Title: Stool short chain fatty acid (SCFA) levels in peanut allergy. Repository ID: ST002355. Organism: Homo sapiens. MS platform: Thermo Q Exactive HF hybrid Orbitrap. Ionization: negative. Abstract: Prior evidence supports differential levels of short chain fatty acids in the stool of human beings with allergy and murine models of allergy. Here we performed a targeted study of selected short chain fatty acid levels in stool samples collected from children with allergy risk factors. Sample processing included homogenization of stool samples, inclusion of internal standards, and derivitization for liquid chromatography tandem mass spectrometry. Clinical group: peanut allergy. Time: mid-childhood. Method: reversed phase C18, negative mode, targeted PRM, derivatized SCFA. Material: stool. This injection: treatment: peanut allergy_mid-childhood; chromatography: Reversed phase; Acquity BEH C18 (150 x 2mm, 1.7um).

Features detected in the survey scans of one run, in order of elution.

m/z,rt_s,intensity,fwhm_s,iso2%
156.0654,461,7.7e3,9,-
385.1325,461,6.9e3,3,-
337.8887,462,6.4e3,16,-
274.9600,462,6.4e3,21,-
398.8861,462,6.6e3,3,-
182.9876,462,1.6e4,38,-
459.8838,462,6.6e3,4,-
312.8846,462,6.4e3,12,-
215.0091,463,2.6e4,1,-
311.1497,463,1.3e4,6,-
160.9140,463,1.3e4,3,-
222.0514,463,1.2e4,3,-
223.0277,463,1.1e4,3,-
366.9303,463,6.4e3,18,-
241.0384,463,1.2e4,2,-
266.0779,463,9.0e3,4,-
227.0531,464,7.8e3,7,-
376.1623,464,2.0e4,3,-
287.0441,464,1.5e4,3,-
228.9935,464,1.4e4,46,-
215.0666,464,6.8e3,14,-
283.0681,464,1.1e4,4,-
255.0328,464,9.4e3,65,-
324.9422,464,8.3e3,6,-
256.0490,464,8.0e3,2,-
424.9112,464,6.8e3,12,-
257.1391,465,1.6e4,28,-
174.9143,465,1.6e4,5,-
210.9829,465,7.2e3,14,-
241.1077,465,7.5e3,24,-
352.9118,465,8.7e3,8,-
400.9090,465,8.6e3,56,-
377.8666,465,7.6e3,20,-
350.9232,465,6.5e3,9,-
215.0091,466,2.8e4,2,-
160.9141,466,1.5e4,4,-
295.8814,466,6.5e3,16,-
203.0554,466,7.4e3,5,-
280.9378,466,6.4e3,3,-
177.9046,466,6.3e3,5,-
165.9295,466,7.8e3,51,-
297.0798,467,2.0e4,14,-
164.0455,467,7.2e3,3,-
355.1218,467,6.6e3,18,-
234.1575,467,7.1e3,30,-
288.9143,468,8.5e3,64,-
277.0938,468,6.6e3,2,-
174.9964,468,1.5e4,7,-
365.1772,468,3.3e4,3,-
347.0663,468,1.6e4,3,-
370.1691,468,1.3e4,3,-
160.9344,468,7.5e3,21,-
265.1476,468,7.1e3,10,-
352.0583,469,7.7e3,1,-
342.1458,469,6.7e3,15,-
340.1553,469,7.8e3,1,-
320.0473,469,7.4e3,2,-
338.1585,469,2.2e4,3,-
301.1754,469,1.7e4,3,-
290.0724,469,9.1e3,3,-
189.1123,469,7.6e3,24,-
253.0958,469,7.4e3,2,-
388.0736,469,6.8e3,2,-
288.0753,469,3.1e4,3,-
348.9892,469,1.4e4,3,-
350.9870,469,1.3e4,3,-
242.8746,469,7.2e3,3,-
225.9150,469,7.2e3,28,-
197.9222,470,7.2e3,15,-
357.0965,470,7.1e3,1,-
329.1061,470,2.7e4,8,-
321.1200,470,2.1e4,3,-
229.1439,470,1.3e4,55,-
327.9736,470,7.6e3,16,-
403.8781,470,6.9e3,15,-
425.1250,471,7.8e3,13,-
330.0494,471,7.1e3,2,-
180.0405,471,6.7e3,24,-
298.1292,471,1.4e4,13,-
175.0601,471,6.8e3,20,-
322.8926,471,6.7e3,3,-
265.9102,471,6.3e3,11,-
237.8971,471,7.6e3,30,-
339.1267,471,1.3e4,11,-
160.9141,472,1.0e4,2,-
313.0978,472,3.0e4,3,-
343.0894,472,9.6e3,3,-
355.1946,472,7.4e3,19,-
313.8802,472,6.7e3,11,-
286.0789,473,1.7e4,3,-
291.0824,473,9.6e3,10,-
165.8933,473,1.6e4,57,-
395.1141,473,9.9e3,10,-
371.1530,473,1.0e4,29,-
182.8957,473,7.4e3,6,-
311.0957,473,6.5e3,3,-
329.8381,473,6.4e3,8,-
223.0945,474,2.9e4,10,-
168.9479,474,6.5e3,27,-
247.0832,474,2.6e4,3,-
293.0890,474,2.0e4,3,-
373.9047,474,7.1e3,14,-
283.0600,474,6.6e3,2,-
310.0790,474,1.0e4,3,-
437.8481,474,7.1e3,26,-
324.9422,474,6.3e3,10,-
398.1829,474,1.2e4,3,-
426.8478,475,7.2e3,17,-
239.0531,475,6.9e3,4,-
242.8747,476,1.2e4,5,-
321.0660,476,1.0e4,2,-
313.1648,476,6.2e3,7,-
349.0786,476,1.7e4,3,-
341.1060,476,1.4e4,15,-
223.0910,476,1.3e4,3,-
322.0597,476,8.4e3,3,-
354.0705,476,7.6e3,3,-
332.0886,476,1.7e4,3,-
206.0063,476,1.5e4,4,-
175.9923,476,1.9e4,4,-
266.9474,476,1.5e4,3,-
308.8897,476,9.3e3,4,-
237.9443,476,7.2e3,2,-
310.8868,476,6.5e3,3,-
184.0241,477,1.5e4,3,-
362.8742,477,1.1e4,66,-
325.1111,477,1.7e4,14,-
209.9184,477,8.7e3,18,-
210.9828,477,6.4e3,5,-
325.1654,477,1.2e4,5,-
432.8648,477,7.0e3,39,-
293.8845,477,2.0e4,66,-
220.0721,477,1.4e4,3,-
196.9210,477,7.9e3,17,-
357.1012,477,7.4e3,6,-
247.8897,477,6.4e3,3,-
283.0643,477,6.4e3,4,-
339.1995,478,1.4e4,25,-
234.1575,478,6.7e3,4,-
255.1235,479,7.0e3,1,-
299.0954,479,2.7e4,6,-
185.0809,479,2.5e4,10,-
358.8606,479,1.2e4,66,-
393.1716,479,1.2e4,31,-
369.9053,479,7.8e3,38,-
198.9218,479,7.0e3,10,-
444.8908,479,6.9e3,23,-
377.8667,479,6.9e3,6,-
430.9279,479,6.9e3,8,-
181.9309,479,7.6e3,31,-
190.9464,479,1.0e4,61,-
274.9600,479,6.6e3,18,-
323.0783,480,1.6e4,2,-
385.1325,480,6.6e3,6,-
207.9179,480,6.3e3,3,-
159.9807,480,8.3e3,8,-
309.1527,480,8.2e3,26,-
165.9295,480,7.5e3,9,-
202.9601,480,7.0e3,43,-
299.1488,481,1.5e4,36,-
245.1389,481,1.2e4,4,-
297.1161,481,1.2e4,3,-
210.9492,481,6.5e3,9,-
229.1315,481,3.2e4,2,-
314.1145,482,1.5e4,2,-
444.1269,482,1.3e4,3,-
300.0985,482,2.0e4,4,-
159.1015,482,1.9e4,13,-
411.1457,482,1.6e4,21,-
180.9291,482,1.3e4,27,-
209.9348,482,1.3e4,3,-
160.9143,482,1.4e4,7,-
196.9459,482,1.4e4,14,-
264.0776,483,3.1e4,5,-
339.0870,483,2.7e4,4,-
289.0995,483,2.4e4,5,-
335.0931,483,2.2e4,2,-
436.0212,483,1.7e4,3,-
313.1229,483,1.6e4,3,-
317.9507,483,2.9e4,4,-
361.0818,483,2.7e4,4,-
263.1557,483,2.5e4,4,-
263.0042,483,2.2e4,4,-
325.0315,483,2.2e4,2,-
361.9975,483,2.1e4,4,-
176.9510,483,2.0e4,6,-
307.0310,484,3.3e4,4,-
427.9877,484,3.2e4,4,-
182.9764,484,2.4e4,71,-
357.1854,484,2.3e4,3,-
209.1114,484,2.1e4,5,-
395.0194,484,3.0e4,4,-
444.1270,484,2.8e4,2,-
165.0546,484,1.9e4,5,-
340.1029,484,1.9e4,5,-
356.9235,485,2.4e4,2,-
159.1015,485,2.2e4,2,-
255.0692,485,1.7e4,4,-
174.9138,486,2.0e4,20,-
429.8590,486,1.4e4,1,-
359.8707,486,1.4e4,4,-
224.7151,486,1.3e4,1,-
157.0494,486,1.3e4,4,-
293.1253,486,1.0e4,2,-
299.9187,486,2.9e4,70,-
420.8408,486,1.4e4,3,-
309.8791,486,1.4e4,3,-
273.9180,486,1.2e4,3,-
168.9191,486,1.1e4,2,-
235.8607,486,1.1e4,2,-
272.8984,486,1.7e4,2,-
255.0328,486,1.5e4,3,-
168.9478,486,7.6e3,2,-
352.8532,486,2.0e4,5,-
247.9230,486,1.7e4,3,-
322.8864,486,1.4e4,3,-
178.8143,486,1.2e4,3,-
185.9151,486,9.7e3,3,-
228.9931,486,8.8e3,2,-
215.0090,487,2.0e4,2,-
294.8846,487,1.2e4,3,-
202.9856,487,1.1e4,1,-
163.8962,487,2.5e4,3,-
438.8735,487,1.1e4,3,-
212.0193,487,1.0e4,2,-
298.1293,487,8.6e3,2,-
262.9113,487,2.5e4,7,-
226.9172,487,2.2e4,5,-
230.8992,487,2.0e4,6,-
265.8893,487,1.8e4,5,-
209.8330,487,1.4e4,2,-
301.9177,487,1.4e4,3,-
160.9141,487,1.2e4,3,-
219.9496,487,9.6e3,2,-
257.8188,487,9.5e3,2,-
165.8933,487,9.2e3,2,-
183.0265,487,7.4e3,2,-
355.1946,487,7.1e3,2,-
242.8743,487,1.1e4,3,-
339.1632,487,8.9e3,2,-
245.1599,487,8.3e3,2,-
187.8726,487,7.9e3,2,-
355.1219,487,7.5e3,1,-
216.9364,488,1.9e4,5,-
293.8844,488,1.7e4,4,-
249.9043,488,1.5e4,4,-
224.9211,488,1.2e4,3,-
391.8964,488,1.2e4,2,-
292.8700,488,1.1e4,2,-
362.8738,488,1.1e4,3,-
356.1615,488,9.6e3,2,-
352.9118,488,8.4e3,2,-
373.9047,488,7.2e3,2,-
166.9422,488,6.8e3,3,-
411.1456,488,6.8e3,2,-
162.8379,488,6.8e3,2,-
283.1007,488,6.6e3,2,-
312.9349,488,6.5e3,2,-
364.8772,488,1.2e4,3,-
328.8939,488,1.2e4,3,-
253.9546,488,1.1e4,3,-
267.1057,488,1.1e4,2,-
215.0919,488,1.1e4,2,-
313.8802,488,9.8e3,2,-
202.9601,488,7.4e3,2,-
342.8725,488,6.7e3,2,-
204.9557,488,1.6e4,5,-
290.9026,488,1.1e4,3,-
320.9032,488,8.7e3,3,-
323.0006,488,8.6e3,2,-
309.1011,488,8.6e3,2,-
209.9186,488,8.6e3,2,-
313.1648,488,7.9e3,2,-
160.8408,488,7.5e3,2,-
265.1085,489,2.7e4,3,-
314.8735,489,1.2e4,3,-
244.9847,489,1.2e4,3,-
259.1183,489,1.2e4,2,-
180.9297,489,1.1e4,1,-
201.9053,489,1.3e4,6,-
162.9114,489,1.3e4,3,-
150.9457,489,1.2e4,4,-
442.8936,489,2.8e4,6,-
224.2124,489,2.6e4,3,-
288.9361,489,2.5e4,22,-
401.9250,489,2.5e4,5,-
427.9877,489,2.4e4,5,-
379.1554,489,2.1e4,2,-
187.9335,489,2.1e4,6,-
402.8984,489,2.1e4,3,-
427.8579,489,1.9e4,2,-
443.8650,489,1.6e4,5,-
299.1486,489,1.6e4,5,-
325.0031,489,1.5e4,4,-
371.1530,489,1.4e4,5,-
316.9057,489,1.4e4,5,-
318.9993,489,1.4e4,2,-
292.9084,489,1.2e4,4,-
329.0274,490,3.1e4,4,-
222.9151,490,2.5e4,75,-
181.9462,490,2.4e4,36,-
325.9927,490,2.4e4,4,-
357.1855,490,1.7e4,2,-
332.9215,490,1.7e4,5,-
263.1565,490,2.3e4,4,-
459.1573,490,2.1e4,3,-
395.0194,490,2.0e4,5,-
263.0043,490,2.4e4,3,-
208.9320,490,2.1e4,7,-
463.8952,490,1.8e4,4,-
174.9137,490,1.8e4,5,-
298.9430,491,2.4e4,18,-
255.9215,491,2.4e4,68,-
213.0222,491,1.8e4,6,-
304.1409,491,1.7e4,3,-
305.0330,491,3.2e4,6,-
401.0269,491,2.8e4,5,-
301.1228,491,2.7e4,4,-
246.9360,491,2.3e4,5,-
396.8907,491,2.2e4,15,-
175.9676,491,2.2e4,5,-
340.1028,491,2.1e4,3,-
196.9456,491,2.1e4,4,-
260.0771,491,2.1e4,6,-
368.0340,491,2.1e4,4,-
397.0582,491,1.6e4,3,-
160.9142,491,1.5e4,19,-
289.0996,491,2.7e4,5,-
361.9975,491,2.7e4,4,-
376.9035,491,1.7e4,47,-
224.2127,492,2.9e4,2,-
320.0647,492,3.3e4,5,-
445.1839,492,2.9e4,2,-
320.0553,492,2.4e4,2,-
209.1115,492,2.0e4,3,-
364.8769,492,1.9e4,1,-
343.8667,492,1.7e4,62,-
181.0157,492,1.6e4,8,-
332.9217,493,2.2e4,5,-
299.0953,493,1.8e4,3,-
243.1233,493,1.7e4,6,-
328.8941,493,1.7e4,3,-
354.1493,493,1.7e4,2,-
286.9694,493,1.6e4,3,-
481.1604,493,1.4e4,2,-
384.8839,493,1.2e4,3,-
174.9960,493,2.3e4,7,-
259.0619,493,2.2e4,2,-
356.9816,493,1.8e4,3,-
443.8650,493,1.5e4,61,-
292.9086,493,1.5e4,20,-
165.0182,493,1.5e4,61,-
244.9473,493,1.5e4,19,-
242.8740,493,1.5e4,5,-
253.9547,493,1.8e4,5,-
346.9529,493,1.7e4,1,-
282.9360,493,1.6e4,5,-
461.1616,493,1.5e4,2,-
438.8734,493,1.5e4,2,-
228.9630,493,1.4e4,61,-
273.9181,493,9.7e3,33,-
176.8163,493,9.0e3,7,-
375.8775,493,1.7e4,26,-
180.9292,493,1.1e4,3,-
168.9192,493,1.1e4,12,-
181.9309,493,9.1e3,6,-
249.9043,494,2.5e4,4,-
320.9764,494,2.0e4,2,-
218.9817,494,1.7e4,3,-
366.0858,494,1.6e4,3,-
250.9643,494,1.3e4,59,-
231.3306,494,1.2e4,1,-
344.1615,494,1.2e4,2,-
292.8702,494,1.1e4,43,-
185.0424,494,9.2e3,4,-
228.9935,494,9.0e3,26,-
323.9089,494,2.2e4,69,-
196.9460,494,1.7e4,36,-
325.8618,494,1.2e4,2,-
197.0811,494,1.1e4,5,-
469.9126,494,1.1e4,21,-
432.8648,494,9.6e3,26,-
199.9388,494,9.6e3,46,-
272.8986,494,9.4e3,59,-
255.0329,494,9.0e3,59,-
187.8727,494,8.6e3,54,-
365.8886,494,7.9e3,5,-
241.8915,494,2.6e4,68,-
182.8991,494,1.4e4,61,-
168.0292,494,1.3e4,22,-
248.8868,494,9.2e3,8,-
254.9052,494,8.8e3,19,-
444.8907,494,7.5e3,3,-
282.9503,494,7.5e3,8,-
318.9785,494,3.3e4,4,-
174.9140,494,1.6e4,2,-
290.8731,494,1.5e4,61,-
291.8834,494,1.2e4,60,-
362.9022,494,1.0e4,11,-
325.9008,494,9.8e3,60,-
